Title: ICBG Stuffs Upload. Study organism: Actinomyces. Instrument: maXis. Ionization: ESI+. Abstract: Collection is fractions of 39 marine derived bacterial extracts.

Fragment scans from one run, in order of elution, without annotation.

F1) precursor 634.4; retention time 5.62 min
133.1 485
160.6 200
177.1 441
183.1 212
199.1 267
205.1 209
221.1 314
247.1 215
291.1 200
349.2 200
525.3 288
601.4 253
611.3 224
620.7 317
623.2 209
624.4 226
634.4 540
634.6 999

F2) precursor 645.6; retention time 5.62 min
47.1 595
124.1 975
133.1 991
168.4 602
173.1 666
187.8 634
210.1 555
218.1 595
247.1 785
437.2 738
567.3 579
642.7 999
643.4 809
643.9 706
645.3 619
645.4 785
645.6 919
645.9 880

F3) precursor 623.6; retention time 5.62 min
124.1 467
133.1 497
159.0 330
163.4 304
164.1 330
174.4 471
177.1 400
188.1 379
203.1 357
412.5 321
434.3 352
566.2 308
580.3 379
590.4 304
611.4 352
623.4 722
623.6 999
623.9 533

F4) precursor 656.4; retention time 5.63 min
102.1 643
124.1 552
151.1 460
177.1 736
180.1 454
195.6 435
202.1 447
207.1 417
246.1 411
247.1 619
254.1 613
263.0 484
288.6 417
418.6 411
507.3 613
579.3 478
656.4 595
656.6 999

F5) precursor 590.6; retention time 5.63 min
133.1 999
153.5 521
173.1 553
221.1 572
245.1 540
303.1 547
315.2 691
319.1 484
327.2 515
363.2 609
379.2 502
421.2 666
465.3 547
535.3 722
549.3 528
589.1 603
590.4 942
590.6 704

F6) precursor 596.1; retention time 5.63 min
131.1 739
158.1 763
175.1 804
231.6 666
329.2 658
363.2 812
368.2 593
378.2 682
477.3 658
491.3 674
515.3 699
565.1 641
567.8 999
570.0 772
579.8 723
585.3 641
594.3 739
594.5 910

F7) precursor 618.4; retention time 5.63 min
126.0 416
133.1 999
138.1 410
145.0 658
147.1 614
166.1 695
199.1 527
207.1 434
256.6 484
275.1 472
291.1 453
390.2 428
420.2 577
437.2 434
476.8 652
601.4 633
601.6 689
610.6 416

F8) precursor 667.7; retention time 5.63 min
109.1 442
133.1 999
150.4 331
151.1 673
191.1 541
260.7 347
389.2 373
420.3 347
467.9 337
525.7 337
580.3 558
595.1 347
606.7 347
639.5 347
665.4 447
667.6 641
667.9 431
668.0 394

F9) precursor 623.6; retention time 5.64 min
102.1 384
131.1 350
133.1 440
153.1 459
177.0 253
203.1 302
219.1 253
233.1 246
247.1 466
273.8 246
319.4 253
359.2 265
547.3 302
620.9 261
621.3 253
623.6 999
623.8 294
623.9 615

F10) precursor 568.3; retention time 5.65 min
109.1 999
133.1 892
147.1 624
149.0 580
165.1 678
187.8 616
207.1 776
210.4 722
225.1 624
233.1 910
243.1 580
253.8 580
360.2 633
392.8 705
430.6 606
473.5 598
531.5 722
565.6 624

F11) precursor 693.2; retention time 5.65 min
102.1 448
131.1 455
131.1 999
156.1 462
195.1 827
315.2 744
389.2 551
515.6 455
539.8 434
609.9 448
645.6 455
659.2 434
676.8 441
689.9 441
692.9 861
693.2 930
693.4 758
693.5 517

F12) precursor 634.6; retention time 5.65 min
129.1 428
133.1 533
142.4 362
146.1 494
160.1 373
173.1 390
192.5 362
204.1 642
384.2 390
505.3 434
565.3 373
602.7 373
620.8 368
632.5 390
632.6 823
632.8 686
634.6 999
634.9 653
